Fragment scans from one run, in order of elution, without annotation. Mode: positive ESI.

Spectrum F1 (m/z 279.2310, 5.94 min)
279.2289=1.00
277.2094=0.07
261.2278=0.10
261.1845=0.05
243.0495=0.11
239.0883=0.07
234.1260=0.10
223.1710=0.09
191.1479=0.07
187.1453=0.03
173.1302=0.11
167.1182=0.05
165.1574=0.03
151.1499=0.08
137.1371=0.09
123.1214=0.10
123.1091=0.07

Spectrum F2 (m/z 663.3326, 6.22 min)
663.3340=1.00
661.4488=0.02
661.3040=0.02
583.4471=0.03
562.4160=0.02
544.3785=0.06
543.3819=0.07
521.3398=0.02
470.3736=0.02
417.2283=0.02
363.2487=0.02
357.2374=0.02
268.1557=0.02
261.1822=0.02
249.1494=0.03
239.0905=0.03
227.1198=0.02
181.0867=0.02

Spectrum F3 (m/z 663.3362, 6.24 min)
663.3393=1.00
660.2751=0.03
584.4382=0.03
583.3024=0.03
543.3868=0.10
537.2700=0.04
467.3092=0.03
438.2928=0.03
415.2587=0.03
293.9292=0.03
283.1824=0.04
265.1017=0.03
257.2534=0.03
239.0882=0.03
217.1539=0.04
191.1382=0.03
190.1353=0.03
170.1076=0.03

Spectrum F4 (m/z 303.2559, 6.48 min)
301.2131=0.23
301.1618=0.04
286.2451=0.40
285.7665=0.06
285.2423=1.00
245.0728=0.15
229.2158=0.11
211.2082=0.37
189.1311=0.09
187.1698=0.13
185.1044=0.11
153.1302=0.08
123.1148=0.09
109.1009=0.45
95.0885=0.31

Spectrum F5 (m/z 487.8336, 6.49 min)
477.8675=0.25
469.3360=0.24
431.4080=0.23
423.3065=0.40
415.2522=0.26
399.2748=0.21
395.7459=0.64
351.2110=0.28
333.1901=0.59
301.2709=0.30
289.1631=0.38
257.2441=0.22
221.1406=0.71
205.0738=0.28
167.0741=0.21
155.0997=0.24
133.0836=1.00
89.0566=0.22

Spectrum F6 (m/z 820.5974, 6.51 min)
820.5934=1.00
804.5809=0.07
803.5680=0.06
785.5278=0.04
765.5265=0.04
469.2979=0.04
327.2220=0.03
265.1714=0.05
259.1678=0.04
258.2549=0.06
201.1322=0.04
195.1196=0.05
182.1213=0.04
179.1191=0.03
177.1098=0.14
133.0883=0.08
132.0719=0.03
89.0638=0.05

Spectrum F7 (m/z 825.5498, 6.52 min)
825.5565=1.00
823.5894=0.05
822.6312=0.05
821.6038=0.04
629.0254=0.05
565.2736=0.04
386.1709=0.04
366.2335=0.04
317.9456=0.05
315.0926=0.05
273.0050=0.04
235.1066=0.04
191.1096=0.06
184.0735=0.04
137.1290=0.04
121.1013=0.05
113.0600=0.04
99.0767=0.04

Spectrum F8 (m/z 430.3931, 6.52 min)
428.3722=0.10
403.4044=0.04
403.1844=0.07
383.7952=0.07
383.1698=0.09
372.2198=0.05
325.3301=0.06
324.3352=0.08
314.8745=0.04
313.2958=0.06
312.2943=0.42
311.2959=1.00
303.1926=0.09
297.2810=0.07
260.0816=0.06
251.1768=0.09
217.2002=0.10
161.1128=0.09

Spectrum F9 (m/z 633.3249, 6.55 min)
633.3269=1.00
613.4457=0.03
582.3818=0.03
553.3885=0.07
514.3681=0.05
513.3770=0.11
439.2938=0.04
421.2553=0.04
409.2810=0.03
333.2425=0.04
309.1198=0.03
305.1345=0.04
287.1504=0.04
284.9755=0.03
239.0864=0.09
221.0750=0.05
219.1428=0.04
180.1087=0.04

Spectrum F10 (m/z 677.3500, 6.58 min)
677.3534=1.00
674.4110=0.04
597.4479=0.04
576.4259=0.04
557.4030=0.09
487.3427=0.03
448.2990=0.04
423.3130=0.03
422.2881=0.05
415.2513=0.04
285.0991=0.04
255.2264=0.03
239.0875=0.03
227.1208=0.04
203.1783=0.03
195.1097=0.04
133.0884=0.06
95.0481=0.04

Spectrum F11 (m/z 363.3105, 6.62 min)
363.3063=1.00
361.2284=0.11
348.2541=0.05
323.2193=0.10
319.1501=0.12
301.2690=0.11
275.2574=0.07
268.2920=0.03
213.2187=0.10
195.1254=0.24
178.0966=0.10
177.1188=0.10
169.1976=0.24
161.0758=0.05
123.1112=0.10

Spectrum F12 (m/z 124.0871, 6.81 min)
124.0876=1.00
124.0378=0.56

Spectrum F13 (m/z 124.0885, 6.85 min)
124.2084=0.01
124.0881=1.00
124.0340=0.12

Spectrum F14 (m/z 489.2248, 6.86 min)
489.2293=0.22
487.3593=0.13
471.3371=0.04
448.9824=0.04
421.3507=0.04
384.1669=0.05
369.1715=0.11
331.2259=0.05
275.2104=0.06
249.1107=0.12
219.1112=0.04
203.1010=0.07
183.1044=0.07
173.0940=0.05
119.0492=0.15
111.1189=0.06
106.0729=0.11
105.0702=1.00

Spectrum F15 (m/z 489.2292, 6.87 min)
489.2225=0.27
487.3587=0.20
451.3442=0.04
405.1836=0.04
383.1548=0.06
369.1653=0.06
293.2100=0.06
250.1130=0.04
249.1148=0.37
247.0990=0.09
156.1085=0.04
150.1315=0.05
122.0675=0.06
119.0515=0.07
113.0631=0.04
111.0440=0.11
106.0726=0.16
105.0698=1.00

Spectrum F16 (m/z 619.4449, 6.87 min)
619.4406=1.00
558.0052=0.04
540.0044=0.04
477.9818=0.05
435.3211=0.04
393.9750=0.07
351.9640=0.05
331.9516=0.05
330.9351=0.04
290.9437=0.04
290.0068=0.04
287.9531=0.04
269.9284=0.04
254.9301=0.04
247.9389=0.04
230.9284=0.05
133.0911=0.04
123.1157=0.04

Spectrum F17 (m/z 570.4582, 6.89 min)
570.4625=1.00
553.4352=0.37
533.3930=0.09
437.3069=0.09
377.2261=0.11
353.2341=0.11
321.2769=0.07
248.1359=0.10
221.1335=0.07
215.1198=0.07
207.0973=0.10
187.1417=0.08
183.2090=0.09
177.1175=0.23
137.0563=0.08
134.1197=0.07
118.0894=0.12
83.0615=0.11

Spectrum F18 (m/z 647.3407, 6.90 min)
647.3411=1.00
645.5000=0.03
567.3842=0.10
528.3864=0.04
449.2490=0.04
443.2269=0.03
441.3305=0.04
411.3167=0.04
344.2332=0.03
309.1267=0.03
265.1668=0.03
245.1430=0.03
243.1783=0.03
215.1776=0.03
179.1062=0.04
167.1036=0.03
153.0959=0.03
137.0982=0.04

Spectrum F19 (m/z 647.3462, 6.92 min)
647.3417=1.00
620.4358=0.02
568.3838=0.02
528.4152=0.03
528.3908=0.02
527.3920=0.12
509.2647=0.02
497.3585=0.02
455.3358=0.02
325.2863=0.02
287.1514=0.03
283.1548=0.02
240.0961=0.02
203.1028=0.02
187.1122=0.02
179.1447=0.02
157.0996=0.02
91.0529=0.02

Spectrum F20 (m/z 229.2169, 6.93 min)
229.2136=1.00
117.0870=0.08
115.0731=0.08
109.0953=0.08
103.0779=0.18
101.0541=0.07
97.0663=0.12
95.0826=0.08
89.0575=0.10

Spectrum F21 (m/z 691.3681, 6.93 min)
691.3638=1.00
689.4404=0.04
672.4105=0.03
591.4324=0.04
591.2339=0.03
590.4236=0.04
571.4177=0.08
487.3255=0.03
391.2880=0.03
347.1878=0.03
339.1803=0.03
243.0251=0.04
235.2056=0.03
235.1689=0.03
219.1426=0.04
161.1311=0.04
126.1006=0.04
113.0545=0.03

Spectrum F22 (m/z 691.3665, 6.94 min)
691.3685=1.00
611.4610=0.04
591.4816=0.03
591.4305=0.05
590.4404=0.04
572.4294=0.06
571.4207=0.08
535.3474=0.03
523.3701=0.04
331.1736=0.04
317.1844=0.03
251.1821=0.03
233.1900=0.04
223.1143=0.03
213.1655=0.03
179.1192=0.03
177.1125=0.05
97.0993=0.03

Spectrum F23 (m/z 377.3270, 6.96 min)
375.2444=0.07
345.0750=0.20
319.2200=0.33
285.1273=0.22
271.2621=0.31
255.2364=0.27
196.1221=0.24
195.1226=1.00
180.0847=0.35
177.1177=0.33
133.0838=0.20
115.1063=0.16
95.0759=0.35
89.0603=0.41

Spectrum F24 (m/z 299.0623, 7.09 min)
299.0605=1.00
284.0362=0.07
283.0349=0.33
281.2458=0.08
281.0561=0.16
267.0002=0.36
265.0290=0.12
265.0074=0.06
256.2253=0.08
251.9953=0.12
250.0040=0.12
248.9832=0.17
248.0077=0.12
245.1586=0.08
226.0468=0.09
209.0275=0.12
97.0664=0.11
95.0849=0.15

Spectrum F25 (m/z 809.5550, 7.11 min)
809.5562=1.00
807.5529=0.07
807.4722=0.04
805.6198=0.04
580.3472=0.03
485.2522=0.02
479.3253=0.03
459.3075=0.03
373.2584=0.03
359.1506=0.04
339.2257=0.04
316.1971=0.03
265.2474=0.02
231.2108=0.02
215.1260=0.02
184.0694=0.03
175.1352=0.03
157.0813=0.02

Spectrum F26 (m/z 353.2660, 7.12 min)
353.2691=1.00
349.3127=0.14
349.1772=0.05
337.0646=0.05
335.2994=0.06
332.3160=0.08
331.3014=0.62
324.9647=0.08
314.2999=0.06
313.2944=0.14
295.2848=0.07
295.1861=0.09
293.1823=0.06
249.0024=0.04
225.0395=0.06
211.1309=0.05
153.0152=0.08
117.0694=0.14

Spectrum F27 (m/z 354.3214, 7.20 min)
354.3207=0.93
350.3174=0.06
349.3144=0.14
332.3014=0.34
331.3022=1.00
327.0388=0.07
326.3433=0.08
313.2951=0.47
311.2720=0.27
309.1814=0.11
295.2885=0.19
249.2604=0.19
188.1516=0.14
164.1130=0.13
131.0825=0.18
117.0756=0.29
93.0358=0.18
77.0077=0.29

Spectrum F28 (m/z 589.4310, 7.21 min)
589.4276=1.00
586.4786=0.02
529.2895=0.01
491.2275=0.01
443.2692=0.01
429.3823=0.02
412.3687=0.06
411.3634=0.13
403.2744=0.01
401.2426=0.01
377.2599=0.01
375.1947=0.01
356.2286=0.01
351.1419=0.01
311.1558=0.01
253.1913=0.01
243.1567=0.02
219.1384=0.01

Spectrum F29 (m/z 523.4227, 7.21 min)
523.4248=1.00
521.3547=0.14
505.4220=0.14
466.3397=0.16
331.1894=0.17
319.2672=0.17
241.2415=0.14
236.1326=0.22
235.2109=0.17
233.1789=0.13
197.2282=0.20
177.1106=0.39
161.1245=0.15
133.0905=0.27
127.1462=0.15
107.0666=0.18
99.1206=0.22
89.0649=0.44

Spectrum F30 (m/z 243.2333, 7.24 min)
243.2343=1.00
162.0773=0.24
149.1300=0.11
125.0911=0.17

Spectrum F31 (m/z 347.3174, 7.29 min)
347.3207=1.00
331.2702=0.25
257.1390=0.28
202.9572=0.04
172.1363=0.18
152.0989=0.12
151.0939=0.54
133.0923=0.37
127.1088=0.18
121.1017=0.20
89.0625=0.57

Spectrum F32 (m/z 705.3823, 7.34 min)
705.3820=1.00
703.4736=0.03
651.4951=0.02
644.0198=0.03
626.4899=0.03
625.4895=0.04
622.4257=0.03
585.4344=0.09
541.3770=0.03
406.2048=0.02
393.9671=0.03
353.1587=0.05
349.2697=0.03
309.1777=0.03
228.1366=0.03
189.1211=0.04
149.1314=0.03
120.0872=0.03

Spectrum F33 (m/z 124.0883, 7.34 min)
124.4088=0.04
124.3569=0.06
124.3426=0.03
124.2638=0.05
124.0862=1.00
124.0374=0.22

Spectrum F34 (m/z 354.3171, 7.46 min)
354.3158=0.72
349.3156=0.10
332.3079=0.37
332.1853=0.05
331.3016=1.00
314.2892=0.17
313.2948=0.18
312.2917=0.05
285.2557=0.06
235.2082=0.05
231.2136=0.06
149.1297=0.05
135.0894=0.05
131.0939=0.08
121.0623=0.07
117.0749=0.08
97.0470=0.06
95.0871=0.05

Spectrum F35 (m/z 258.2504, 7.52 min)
258.2517=1.00
256.2301=0.10
254.8948=0.13
241.1010=0.12
227.2066=0.05
219.2101=0.14
195.1730=0.09
188.1641=0.10
185.1649=0.13
173.1494=0.12
170.0691=0.14
167.1434=0.12
135.1185=0.15
135.0988=0.13
118.0927=0.09
103.0762=0.66
98.0715=0.12
85.1025=0.10

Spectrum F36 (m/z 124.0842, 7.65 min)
124.0879=1.00
124.0377=0.18
123.0963=0.12
123.0505=0.02

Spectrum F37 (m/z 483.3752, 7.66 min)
483.3769=1.00
481.3597=0.35
481.2527=0.04
445.3731=0.04
347.3072=0.04
266.2623=0.05
254.1483=0.04
234.7780=0.04
229.1496=0.05
227.1344=0.11
209.1188=0.04
195.1371=0.04
179.1814=0.04
127.1464=0.06
125.0622=0.04
117.0959=0.04
109.1019=0.06
97.0977=0.04

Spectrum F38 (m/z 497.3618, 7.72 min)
497.3634=0.92
495.3658=1.00
463.3653=0.08
439.3223=0.23
438.3026=0.09
427.2741=0.08
424.3001=0.08
395.2914=0.08
381.2796=0.47
345.2070=0.12
271.2104=0.07
239.2291=0.08
233.1524=0.08
227.1332=0.09
195.0980=0.08
189.1121=0.08
139.0773=0.07
125.0643=0.08

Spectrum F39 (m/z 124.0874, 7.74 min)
124.0870=1.00
124.0373=0.20
123.9647=0.03
123.8472=0.02
123.0933=0.05

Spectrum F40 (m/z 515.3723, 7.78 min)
513.3646=1.00
454.3680=0.42
440.3482=0.43
437.3377=0.77
397.3307=0.44
395.3314=0.59
265.2475=0.46
247.1679=0.65
245.1971=0.45
241.0949=0.41
233.1440=0.79
205.1562=0.48
201.1652=0.44
191.1795=0.62
177.0954=0.41
163.1497=0.43
117.0668=0.47
111.0807=0.41

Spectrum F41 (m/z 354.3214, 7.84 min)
354.3184=1.00
349.3075=0.18
333.3083=0.18
332.3106=0.25
331.3026=0.92
314.3013=0.09
313.2920=0.22
296.2864=0.08
295.2774=0.10
251.2676=0.08
239.2309=0.17
189.1618=0.09
162.9050=0.09
161.0892=0.08
147.0824=0.09
131.0892=0.13
111.1147=0.10
111.0659=0.09

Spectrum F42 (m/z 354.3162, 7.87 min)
354.3160=1.00
350.3208=0.06
349.3106=0.20
333.3067=0.09
332.3070=0.26
331.3015=0.79
314.3040=0.06
313.2908=0.23
285.1762=0.05
251.2685=0.04
245.2340=0.04
132.0920=0.04
121.0640=0.04
117.0702=0.07
114.0807=0.04
113.0781=0.07
99.0636=0.14
95.0145=0.05

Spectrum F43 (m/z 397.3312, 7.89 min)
397.3327=1.00
339.1457=0.12
311.1509=0.07
296.2920=0.08
267.1227=0.10
231.1246=0.12
205.0820=0.11
180.1131=0.11
160.1273=0.09
155.1089=0.14

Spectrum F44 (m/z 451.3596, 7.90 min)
392.3440=0.53
391.3573=0.56
391.3291=0.40
287.2066=0.61
262.1854=0.46
247.1679=0.43
241.1969=0.49
235.1814=0.38
217.2042=0.38
207.1154=0.34
205.2002=0.65
203.1741=0.90
201.1623=0.74
189.1674=0.38
187.1502=1.00
177.1626=0.52
147.1151=0.36
109.0953=0.34

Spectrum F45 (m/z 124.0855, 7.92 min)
124.3696=0.02
124.0866=1.00
124.0369=0.17
123.0950=0.10

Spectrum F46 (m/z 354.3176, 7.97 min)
354.3160=0.77
350.3109=0.14
332.3015=0.30
331.3024=1.00
314.3013=0.05
313.2865=0.09
295.2835=0.04
290.2521=0.03
284.2967=0.04
159.1088=0.03
131.0917=0.11
117.0739=0.17
101.0429=0.12
97.0463=0.05

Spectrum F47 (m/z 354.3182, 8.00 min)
354.3186=1.00
350.3185=0.06
349.3115=0.07
333.3083=0.08
332.3075=0.18
331.3048=0.79
314.2942=0.05
313.2879=0.18
171.1194=0.04
155.1147=0.04
149.1017=0.04
128.0946=0.04
117.0763=0.09
111.1161=0.06
107.0554=0.04
99.0616=0.05
95.0163=0.04
77.0045=0.04

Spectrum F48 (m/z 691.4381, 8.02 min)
691.4422=1.00
689.4999=0.05
689.4398=0.08
670.4533=0.03
521.3481=0.04
505.3525=0.08
503.3354=0.05
435.2058=0.08
426.3239=0.04
395.3173=0.05
284.1401=0.03
281.2483=0.04
233.1341=0.04
227.1341=0.05
209.0788=0.08
159.1242=0.03
153.0851=0.03
87.0476=0.05

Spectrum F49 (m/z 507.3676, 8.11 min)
507.3647=1.00
505.3793=0.05
501.8968=0.04
480.1436=0.04
466.3690=0.05
463.3567=0.04
449.3136=0.04
313.1567=0.04
287.1837=0.04
281.0759=0.04
223.1465=0.05
217.1238=0.07
206.1256=0.05
191.1817=0.05
169.1267=0.05
167.1763=0.06
99.0811=0.06
99.0465=0.06

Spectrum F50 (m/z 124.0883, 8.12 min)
124.0871=1.00
124.0374=0.11
123.0901=0.02

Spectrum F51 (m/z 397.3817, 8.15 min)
395.2719=0.72
395.2085=0.67
346.1811=0.52
327.2998=0.59
315.3025=0.66
287.2749=0.64
261.2570=0.52
260.2430=0.86
256.2086=0.40
249.2612=0.47
231.1444=0.36
229.1906=0.50
217.1961=1.00
215.1887=0.87
175.1583=0.56
165.1607=0.45
105.0667=0.63
103.0654=0.80

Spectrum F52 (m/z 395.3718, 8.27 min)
393.2944=0.90
393.2228=0.61
338.3326=0.40
329.3068=0.44
323.2681=0.42
297.2569=0.67
287.2702=0.54
255.2197=0.94
213.1633=0.49
201.1678=0.63
185.1353=0.58
177.1690=0.60
173.1301=0.52
159.1241=1.00
150.0309=0.62
135.1205=0.48
133.1059=0.53
93.0691=0.46

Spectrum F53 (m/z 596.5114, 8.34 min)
596.5036=1.00
593.4105=0.14
580.4850=0.23
579.4999=0.51
437.3468=0.10
403.2397=0.14
304.2323=0.11
298.3263=0.10
291.1555=0.14
283.1187=0.13
281.3102=0.11
257.1426=0.13
197.2218=0.09
191.1054=0.10
179.1362=0.10
161.1269=0.11
125.0659=0.16
109.0285=0.12

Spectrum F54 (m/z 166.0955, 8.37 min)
166.0965=1.00
125.0940=0.09
125.0682=0.06
124.0760=0.04

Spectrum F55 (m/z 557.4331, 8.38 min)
557.4378=1.00
555.3438=0.01
555.2965=0.01
554.4006=0.01
537.4601=0.02
505.4789=0.02
413.2624=0.01
321.2073=0.02
268.8213=0.01
247.1338=0.02
231.1396=0.01
216.0908=0.02
171.1356=0.01
165.0539=0.01
157.0986=0.02
131.0856=0.02
112.8806=0.01
99.0425=0.04

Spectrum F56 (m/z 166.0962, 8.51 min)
166.0989=1.00
138.1073=0.03
125.0830=0.05
124.0947=0.03
80.9462=0.03

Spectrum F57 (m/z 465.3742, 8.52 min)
465.3686=1.00
463.3732=0.21
463.2987=0.46
462.3340=0.13
447.3517=0.12
444.3468=0.28
419.3462=0.14
390.3041=0.22
367.3229=0.20
294.1730=0.12
291.1516=0.23
239.0123=0.21
221.1524=0.21
185.1277=0.14
135.1108=0.15
123.1136=0.27
123.0394=0.18
97.0279=0.17

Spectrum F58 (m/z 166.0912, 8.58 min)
149.0781=0.21
125.0767=0.20
124.0877=1.00
83.0596=0.14

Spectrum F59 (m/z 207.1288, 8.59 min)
190.0941=0.09
166.0917=0.06
165.1134=1.00
148.0812=0.16
124.0958=0.18
104.0432=0.12

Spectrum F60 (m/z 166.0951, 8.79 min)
166.0981=1.00
125.1096=0.02
125.0920=0.05
125.0767=0.02
124.0891=0.13
120.0797=0.03

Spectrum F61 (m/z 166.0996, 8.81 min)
166.0972=1.00
126.0814=0.03
125.0925=0.04
124.0881=0.36
108.0627=0.02
83.0646=0.04

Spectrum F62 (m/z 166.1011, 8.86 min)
166.0975=1.00
161.9820=0.01
148.0872=0.04
125.0868=0.06
124.0851=0.17
85.0397=0.03

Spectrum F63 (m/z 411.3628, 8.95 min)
411.3636=1.00
409.4021=0.07
409.2195=0.11
367.3292=0.07
319.1379=0.08
307.2231=0.07
293.1424=0.11
277.1001=0.09
257.0394=0.07
225.1715=0.12
214.1671=0.08
205.1919=0.08
191.1824=0.13
189.1698=0.08
164.1498=0.08
163.1448=0.07
137.1404=0.08
109.0947=0.07

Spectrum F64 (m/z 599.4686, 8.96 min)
597.4677=0.03
413.3682=0.05
412.3626=0.36
411.3617=1.00
345.2065=0.04
317.1719=0.08
296.2036=0.03
253.1982=0.03

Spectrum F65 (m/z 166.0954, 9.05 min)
166.0980=1.00
131.0502=0.03
125.0945=0.02
124.0845=0.11
81.0403=0.02

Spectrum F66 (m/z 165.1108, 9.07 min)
165.1146=1.00
125.0817=0.08
124.0884=0.48

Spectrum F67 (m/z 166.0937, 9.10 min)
150.0719=0.08
125.0941=0.13
125.0709=0.23
124.8434=0.05
124.0851=1.00
107.0569=0.10
82.0262=0.08

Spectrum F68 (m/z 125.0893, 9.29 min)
125.1119=0.02
125.0855=0.20
125.0330=0.01
125.0127=0.01
124.0869=1.00
124.0350=0.02

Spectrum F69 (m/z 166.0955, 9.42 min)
166.0987=1.00
125.0857=0.02
125.0701=0.03
124.0867=0.09
107.0652=0.02
85.0414=0.02

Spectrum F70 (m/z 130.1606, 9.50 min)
130.1589=1.00
130.1049=0.10
130.0515=0.08

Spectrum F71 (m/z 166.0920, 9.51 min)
126.0734=0.11
125.0702=0.12
124.0868=1.00
81.0427=0.09

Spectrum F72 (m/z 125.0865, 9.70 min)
108.0631=1.00

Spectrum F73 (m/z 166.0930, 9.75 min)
150.0652=0.07
148.0881=0.47
147.0870=0.04
124.0885=1.00
95.0832=0.14

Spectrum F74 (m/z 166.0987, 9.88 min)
166.0975=1.00
156.9928=0.05
125.0914=0.04
125.0666=0.03
124.0876=0.23
107.0577=0.03

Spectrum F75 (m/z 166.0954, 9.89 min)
166.0972=1.00
150.1021=0.03
148.0861=0.02
125.0946=0.04
124.0857=0.17
120.0737=0.04
107.9626=0.02

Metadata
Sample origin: Homo sapiens
MS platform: maXis
Preparation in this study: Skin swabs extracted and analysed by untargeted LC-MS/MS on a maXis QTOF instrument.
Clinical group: psoriasis
Material: skin swab
Title: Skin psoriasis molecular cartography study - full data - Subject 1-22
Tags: Skin, Psoriasis
Repository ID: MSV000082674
